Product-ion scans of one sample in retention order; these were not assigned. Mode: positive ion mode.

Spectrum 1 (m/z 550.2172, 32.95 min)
**STRONG, above 10% of base peak** 239.092 / 240.982 / 356.867 / 384.762 / 426.765 / 468.887 / 510.908
**WEAK, below 10%** 168.971 / 221.047 / 222.060 / 223.016 / 224.066 / 224.951 / 226.031 / 227.005 / 239.997 / 242.280 / 295.954 / 296.982 / 298.019 / 300.125 / 356.251 / 372.211 / 383.818 / 441.240 / 496.244 / 497.123 / 497.492

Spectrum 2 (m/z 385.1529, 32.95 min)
**STRONG, above 10% of base peak** 73.063 / 91.104 / 99.089 / 148.984 / 151.131 / 167.029 / 221.109 / 223.148 / 224.956 / 226.005 / 227.068 / 229.077 / 238.981 / 241.025 / 297.062 / 298.134 / 299.117 / 299.947 / 301.044 / 331.077 / 358.688 / 359.002 / 369.451
**WEAK, below 10%** 56.947 / 161.977 / 167.883 / 222.139 / 239.963

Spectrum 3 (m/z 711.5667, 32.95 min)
**STRONG, above 10% of base peak** 570.588 / 599.496
**WEAK, below 10%** 81.086 / 123.159 / 570.243 / 574.824 / 655.507 / 693.571

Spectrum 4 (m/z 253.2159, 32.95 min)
**STRONG, above 10% of base peak** 56.955 / 69.007 / 70.999 / 81.019 / 83.095 / 85.059 / 95.096 / 97.129 / 99.017 / 109.051 / 111.021 / 123.136 / 133.053 / 137.110 / 140.909 / 148.942 / 151.094 / 153.023 / 161.105 / 169.040 / 179.056 / 193.047 / 197.122 / 211.125 / 225.059 / 229.009 / 235.031 / 236.104

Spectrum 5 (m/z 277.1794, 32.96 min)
**STRONG, above 10% of base peak** 57.922 / 81.096 / 100.880 / 118.956 / 130.852 / 138.009 / 145.135 / 147.992 / 149.102 / 159.029 / 159.890 / 160.211 / 160.902 / 177.095 / 178.158 / 193.797 / 202.161 / 203.071 / 204.192 / 204.938 / 218.202 / 220.230 / 221.243 / 221.949 / 222.250 / 232.004 / 236.083 / 260.186

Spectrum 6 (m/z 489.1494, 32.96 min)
**STRONG, above 10% of base peak** 104.957 / 411.079 / 419.024 / 489.153
**WEAK, below 10%** 72.978 / 91.116 / 95.008 / 101.073 / 119.129 / 120.082 / 123.032 / 149.000 / 165.926 / 221.083 / 296.244 / 305.315 / 307.192 / 321.244 / 328.002 / 377.189 / 393.375 / 400.909 / 412.674 / 429.234 / 433.341 / 454.406 / 471.289 / 471.727

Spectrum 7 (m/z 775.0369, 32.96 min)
**STRONG, above 10% of base peak** 184.021 / 225.030 / 239.022 / 240.962 / 314.324 / 315.314 / 383.802 / 467.886 / 509.790 / 513.944 / 541.888 / 715.000
**WEAK, below 10%** 148.986 / 221.183 / 222.119 / 223.075 / 226.066 / 227.107 / 240.057 / 299.055 / 425.758 / 440.820 / 482.979 / 563.753 / 577.754 / 578.089 / 604.932 / 716.620

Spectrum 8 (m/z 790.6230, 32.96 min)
**STRONG, above 10% of base peak** 184.063 / 185.062 / 186.051
**WEAK, below 10%** 86.095 / 731.500 / 790.614

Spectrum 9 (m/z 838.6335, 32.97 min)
**STRONG, above 10% of base peak** 86.071 / 184.092 / 185.108 / 655.726 / 656.666 / 780.710
**WEAK, below 10%** 146.961 / 779.665

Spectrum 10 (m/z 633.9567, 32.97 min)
**STRONG, above 10% of base peak** 264.297 / 265.276 / 266.286 / 267.321 / 355.729 / 383.697 / 384.697 / 397.827 / 399.020 / 425.738 / 426.791 / 440.793 / 441.809 / 467.848 / 483.772 / 509.723 / 510.075 / 510.923 / 524.713 / 551.968 / 615.674
**WEAK, below 10%** 253.248 / 283.250 / 385.083 / 399.755 / 439.979 / 468.770 / 525.055

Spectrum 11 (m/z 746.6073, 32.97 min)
**STRONG, above 10% of base peak** 184.121 / 185.021
**WEAK, below 10%** 264.307 / 286.209 / 287.262 / 601.569 / 606.633 / 623.408 / 623.813

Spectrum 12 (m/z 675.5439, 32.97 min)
**STRONG, above 10% of base peak** 184.022 / 264.234
**WEAK, below 10%** 86.089 / 262.241 / 263.220 / 383.867 / 398.693 / 425.491 / 467.941 / 509.953 / 552.021 / 657.607

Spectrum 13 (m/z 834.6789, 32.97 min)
**STRONG, above 10% of base peak** 184.111 / 651.582 / 834.687
**WEAK, below 10%** 86.037 / 775.597

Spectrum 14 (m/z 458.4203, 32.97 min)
**STRONG, above 10% of base peak** 88.079 / 109.129 / 127.063 / 153.032 / 181.035 / 199.061 / 203.149 / 308.369 / 402.278 / 458.414
**WEAK, below 10%** 56.926 / 71.078 / 82.904 / 119.140 / 133.021 / 135.109 / 157.085 / 185.133 / 188.946 / 271.078 / 315.123 / 345.117 / 358.350 / 359.836 / 363.268 / 396.347 / 416.469 / 440.538

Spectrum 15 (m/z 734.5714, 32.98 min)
**STRONG, above 10% of base peak** 184.084 / 185.034 / 186.044 / 495.268 / 551.442 / 607.320
**WEAK, below 10%** 74.072 / 86.111 / 264.248 / 265.304 / 439.236 / 478.239 / 510.955 / 527.460 / 612.443 / 658.980 / 663.567

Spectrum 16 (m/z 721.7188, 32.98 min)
**STRONG, above 10% of base peak** 74.061 / 146.928 / 184.091 / 185.003 / 575.581 / 597.542
**WEAK, below 10%** 80.936 / 282.209

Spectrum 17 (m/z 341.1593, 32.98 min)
**STRONG, above 10% of base peak** 54.913 / 57.006 / 72.957 / 81.085 / 91.003 / 95.035 / 99.030 / 325.051
**WEAK, below 10%** 66.978 / 69.029 / 83.075 / 84.054 / 109.148 / 111.111 / 149.108 / 165.033 / 183.102 / 299.073 / 323.254

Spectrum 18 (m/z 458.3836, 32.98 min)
**STRONG, above 10% of base peak** 120.979 / 127.138 / 153.069 / 181.013 / 185.061 / 198.929 / 203.126 / 308.347 / 315.140 / 356.762
**WEAK, below 10%** 70.925 / 73.962 / 84.946 / 88.984 / 94.996 / 97.037 / 101.037 / 111.020 / 133.132 / 164.978 / 177.101 / 209.163 / 214.869 / 358.747 / 402.238 / 405.657 / 425.854 / 440.128

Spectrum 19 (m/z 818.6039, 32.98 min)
**STRONG, above 10% of base peak** 184.038 / 185.104 / 186.049
**WEAK, below 10%** 86.034 / 635.572 / 759.570

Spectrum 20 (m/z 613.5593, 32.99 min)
**STRONG, above 10% of base peak** 264.324 / 265.287 / 578.515
**WEAK, below 10%** 314.340 / 339.411 / 340.279 / 381.898 / 423.961

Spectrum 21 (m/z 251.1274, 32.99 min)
**STRONG, above 10% of base peak** 58.941 / 95.025 / 98.971 / 149.001
**WEAK, below 10%** 40.926 / 56.920 / 97.027 / 105.106 / 109.106 / 117.080 / 120.048 / 121.138 / 135.162 / 152.095 / 152.963 / 163.034 / 175.080 / 191.138 / 195.075 / 215.108 / 232.928 / 233.288

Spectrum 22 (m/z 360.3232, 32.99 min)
**STRONG, above 10% of base peak** 56.948 / 99.047 / 100.027 / 270.041 / 341.158
**WEAK, below 10%** 54.973 / 70.941 / 72.956 / 81.007 / 85.043 / 94.978 / 97.042 / 109.094 / 111.002 / 121.112 / 170.997 / 225.931 / 317.148

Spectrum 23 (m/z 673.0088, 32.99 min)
**STRONG, above 10% of base peak** 83.996 / 202.103 / 216.126 / 284.164 / 284.991 / 324.320 / 352.698 / 354.706 / 381.123 / 384.768 / 395.853 / 396.896 / 422.912 / 426.480 / 464.699 / 465.088 / 476.276 / 479.792 / 481.739 / 506.986 / 521.774 / 522.142 / 525.329 / 534.057 / 549.041 / 580.854 / 601.754 / 639.612

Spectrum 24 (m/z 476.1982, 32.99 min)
**STRONG, above 10% of base peak** 72.984 / 88.054 / 142.031 / 149.109 / 202.030 / 221.034 / 222.109 / 223.030 / 224.067 / 225.926 / 226.956 / 227.986 / 239.114 / 240.041 / 241.044 / 242.027 / 296.103 / 298.079 / 300.108 / 301.032 / 301.931 / 372.109 / 461.404
**WEAK, below 10%** 150.929 / 225.144 / 370.227 / 370.728 / 423.323

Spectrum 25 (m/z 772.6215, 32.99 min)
**STRONG, above 10% of base peak** 184.035 / 314.312
**WEAK, below 10%** 86.062 / 185.017 / 509.869 / 591.557 / 650.526

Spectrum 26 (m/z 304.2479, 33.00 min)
**STRONG, above 10% of base peak** 69.039 / 99.019 / 111.108 / 113.042
**WEAK, below 10%** 54.947 / 57.002 / 70.995 / 80.976 / 83.089 / 88.000 / 97.028 / 131.074 / 188.091 / 199.175 / 215.068 / 244.007 / 286.158

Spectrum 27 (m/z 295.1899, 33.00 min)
**STRONG, above 10% of base peak** 56.948 / 73.086 / 91.046 / 225.026 / 226.076 / 228.087
**WEAK, below 10%** 58.010 / 58.951 / 74.045 / 87.055 / 92.019 / 136.944 / 222.065 / 223.175 / 227.013 / 232.275 / 250.034

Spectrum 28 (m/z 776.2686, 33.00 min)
**STRONG, above 10% of base peak** 86.055 / 146.938 / 184.050 / 314.341 / 315.298 / 316.315 / 384.802 / 399.734 / 400.808 / 426.816 / 441.875 / 468.890 / 483.899 / 510.902 / 514.878 / 515.897 / 526.882 / 542.960 / 553.033 / 564.924 / 571.555 / 578.999 / 591.948 / 593.606 / 606.029 / 652.644 / 715.962 / 717.535

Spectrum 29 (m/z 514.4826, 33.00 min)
**STRONG, above 10% of base peak** 88.113 / 356.829 / 384.716
**WEAK, below 10%** 100.051 / 115.960 / 119.093 / 126.996 / 148.947 / 357.299 / 358.070 / 369.756 / 371.247 / 385.348 / 400.164 / 402.287 / 426.885 / 430.888 / 458.281 / 461.126

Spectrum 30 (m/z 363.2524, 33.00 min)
**STRONG, above 10% of base peak** 56.971 / 148.965 / 251.007
**WEAK, below 10%** 123.149 / 345.288

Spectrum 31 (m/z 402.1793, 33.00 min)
**STRONG, above 10% of base peak** 99.081 / 100.011 / 167.038 / 171.051 / 185.007 / 221.074 / 222.180 / 224.953 / 226.014 / 238.928 / 239.283 / 240.043 / 296.006 / 299.943 / 314.099
**WEAK, below 10%** 54.960 / 73.040 / 90.951 / 129.123 / 150.014 / 156.923 / 168.013 / 226.991 / 228.234 / 294.959 / 298.960 / 300.362 / 385.268

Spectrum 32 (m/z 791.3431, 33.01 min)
**STRONG, above 10% of base peak** 184.050
**WEAK, below 10%** 587.507 / 651.346 / 651.712 / 733.592 / 775.080

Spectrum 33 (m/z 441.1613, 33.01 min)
**STRONG, above 10% of base peak** 99.064 / 352.082
**WEAK, below 10%** 56.907 / 97.077 / 158.976 / 202.979 / 315.128 / 356.727 / 371.035 / 381.245 / 385.086

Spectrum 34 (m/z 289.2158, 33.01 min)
**STRONG, above 10% of base peak** 54.966 / 56.948 / 99.052 / 104.956 / 107.086 / 123.150 / 124.941 / 162.895 / 176.979 / 187.008 / 229.010 / 243.147 / 247.271 / 271.213
**WEAK, below 10%** 80.988 / 95.041 / 119.043 / 133.004 / 143.115 / 144.891 / 149.155 / 151.104 / 159.154 / 160.974 / 174.978 / 201.144 / 205.113 / 272.138

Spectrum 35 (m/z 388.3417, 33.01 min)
**STRONG, above 10% of base peak** 71.075 / 73.051 / 101.018 / 111.017 / 129.053 / 147.043 / 227.085 / 354.946
**WEAK, below 10%** 57.013 / 73.999 / 91.069 / 133.081 / 223.140 / 224.087 / 227.950 / 241.202 / 241.846 / 246.908 / 284.972 / 299.981 / 371.287

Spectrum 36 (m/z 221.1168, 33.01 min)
**STRONG, above 10% of base peak** 57.006 / 73.006 / 74.035 / 91.094 / 92.021 / 162.145 / 179.987
**WEAK, below 10%** 75.012 / 86.930 / 94.955 / 106.078 / 120.145 / 137.132 / 138.122 / 148.003 / 151.152 / 164.841 / 166.020 / 194.053 / 207.924

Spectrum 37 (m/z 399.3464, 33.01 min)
**STRONG, above 10% of base peak** 57.010 / 71.058 / 83.063 / 85.083 / 100.992 / 102.113 / 109.061 / 111.027 / 123.022 / 129.028 / 130.047 / 147.140 / 151.191 / 164.970 / 192.985 / 196.912 / 198.973 / 213.011 / 221.043 / 238.964 / 239.285 / 249.122 / 258.998 / 267.171 / 277.143 / 295.221 / 359.036 / 373.179

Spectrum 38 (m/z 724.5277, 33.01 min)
**STRONG, above 10% of base peak** 69.024 / 80.979 / 83.088 / 90.994 / 97.119 / 109.018 / 111.128 / 123.162 / 133.176 / 146.902 / 161.184 / 184.214 / 201.256 / 203.154 / 340.177 / 361.247 / 364.418 / 541.491 / 578.508 / 598.451 / 600.638 / 611.814 / 612.541 / 617.871 / 665.550 / 668.467 / 668.769 / 696.480

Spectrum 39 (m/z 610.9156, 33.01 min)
**STRONG, above 10% of base peak** 72.906 / 221.120 / 239.058 / 240.270 / 285.043 / 354.978 / 356.111 / 416.062 / 426.848 / 483.748
**WEAK, below 10%** 90.908 / 222.134 / 286.001 / 298.914 / 299.973 / 344.935 / 354.198 / 374.069 / 384.657 / 385.103 / 414.963 / 441.670 / 468.764 / 484.246 / 510.854 / 514.775 / 575.475 / 592.429

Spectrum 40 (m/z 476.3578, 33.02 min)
**STRONG, above 10% of base peak** 73.030 / 149.054 / 167.078 / 221.144 / 225.020 / 226.914 / 239.069 / 281.070 / 295.138 / 299.041 / 313.173 / 355.006 / 369.150 / 381.325
**WEAK, below 10%** 91.119 / 117.128 / 284.843 / 285.293 / 339.238

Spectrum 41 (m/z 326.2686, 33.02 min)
**STRONG, above 10% of base peak** 56.924 / 59.014 / 61.957 / 83.075 / 88.046 / 121.080 / 165.183 / 183.049 / 241.968 / 284.109
**WEAK, below 10%** 54.973 / 81.070 / 84.082 / 87.112 / 95.002 / 100.079 / 110.938 / 117.126 / 145.188 / 196.997 / 202.201 / 220.798 / 228.050 / 241.252 / 247.965 / 266.088 / 308.209 / 309.271

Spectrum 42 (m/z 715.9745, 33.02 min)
**STRONG, above 10% of base peak** 356.780 / 384.780 / 399.809 / 400.656 / 425.707 / 426.818 / 441.923 / 467.733 / 468.898 / 483.758 / 495.767 / 510.929 / 514.769 / 515.902 / 522.037 / 536.822 / 542.844 / 563.938 / 564.923 / 578.917 / 591.939 / 605.957
**WEAK, below 10%** 383.796 / 401.018 / 424.808 / 472.947 / 526.934 / 592.722

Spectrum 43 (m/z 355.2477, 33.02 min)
**STRONG, above 10% of base peak** 57.006 / 73.015 / 91.081 / 249.155 / 268.951 / 284.983
**WEAK, below 10%** 71.053 / 81.022 / 85.078 / 94.980 / 97.049 / 109.121 / 111.007 / 123.122 / 135.092 / 137.083 / 147.175 / 149.135 / 150.980 / 161.010 / 162.987 / 165.037 / 175.132 / 193.067 / 221.208 / 266.977 / 267.303 / 277.131

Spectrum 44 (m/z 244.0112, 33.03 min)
**STRONG, above 10% of base peak** 54.924 / 72.952 / 83.090 / 160.004 / 215.947
**WEAK, below 10%** 56.931 / 69.017 / 69.964 / 81.110 / 109.148 / 112.066 / 129.923 / 131.891 / 141.054 / 143.953 / 163.131 / 187.825 / 188.126 / 226.120

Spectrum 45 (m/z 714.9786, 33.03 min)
**STRONG, above 10% of base peak** 354.723 / 355.757 / 382.746 / 383.770 / 399.778 / 424.785 / 425.861 / 426.307 / 439.806 / 440.893 / 441.820 / 466.819 / 467.781 / 471.693 / 482.752 / 483.096 / 509.175 / 509.944 / 513.914 / 525.851 / 526.232 / 541.898 / 563.013 / 563.922 / 577.939 / 591.021 / 605.001
**WEAK, below 10%** 550.914

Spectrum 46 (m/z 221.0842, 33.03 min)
**STRONG, above 10% of base peak** 72.979 / 74.981 / 91.101 / 149.048
**WEAK, below 10%** 44.903 / 56.937 / 69.036 / 89.061 / 93.085 / 96.962 / 107.141 / 121.112 / 135.091 / 138.870 / 163.086 / 177.019 / 208.970

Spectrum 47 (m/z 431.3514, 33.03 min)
**STRONG, above 10% of base peak** 56.963 / 69.082 / 90.988 / 133.058 / 150.969 / 165.022 / 166.134 / 167.078 / 193.090 / 202.959 / 207.075 / 217.109 / 221.169 / 344.839 / 360.912 / 403.329
**WEAK, below 10%** 71.004 / 73.102 / 85.052 / 95.054 / 149.088 / 162.956 / 177.134 / 179.135 / 205.216 / 342.990 / 358.876 / 413.215

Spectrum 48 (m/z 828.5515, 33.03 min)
**STRONG, above 10% of base peak** 146.901 / 183.993 / 185.045 / 647.592 / 771.547
**WEAK, below 10%** 570.561 / 625.565 / 650.586 / 668.723

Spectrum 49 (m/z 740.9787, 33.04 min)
**STRONG, above 10% of base peak** 184.031 / 185.055 / 186.071 / 298.954 / 617.911
**WEAK, below 10%** 86.045 / 125.166 / 149.105 / 166.916 / 358.790 / 391.717 / 424.469 / 465.567 / 467.130 / 493.779 / 494.154 / 494.733 / 519.776 / 535.927 / 536.258

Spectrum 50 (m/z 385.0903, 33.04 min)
**STRONG, above 10% of base peak** 72.985 / 91.023 / 99.040 / 148.959 / 167.035 / 221.054 / 225.004 / 227.085 / 239.087 / 295.089 / 298.996 / 356.726
**WEAK, below 10%** 102.072 / 202.108 / 284.964 / 313.123 / 334.965

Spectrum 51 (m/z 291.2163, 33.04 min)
**STRONG, above 10% of base peak** 56.968 / 59.006 / 69.026 / 81.033 / 85.077 / 88.935 / 93.118 / 99.106 / 100.995 / 105.099 / 106.954 / 109.135 / 110.961 / 121.103 / 123.047 / 135.068 / 149.160 / 161.133 / 175.164 / 179.177 / 197.029 / 199.166 / 213.083 / 231.165 / 245.194 / 255.205 / 272.863 / 273.272

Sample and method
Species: Homo sapiens
Mass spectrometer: Orbitrap Eclipse
Study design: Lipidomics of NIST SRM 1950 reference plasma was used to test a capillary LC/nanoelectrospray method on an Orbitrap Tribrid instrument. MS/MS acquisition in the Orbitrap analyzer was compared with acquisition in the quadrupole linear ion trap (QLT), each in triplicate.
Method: MS/MS in quadrupole linear ion trap
Material: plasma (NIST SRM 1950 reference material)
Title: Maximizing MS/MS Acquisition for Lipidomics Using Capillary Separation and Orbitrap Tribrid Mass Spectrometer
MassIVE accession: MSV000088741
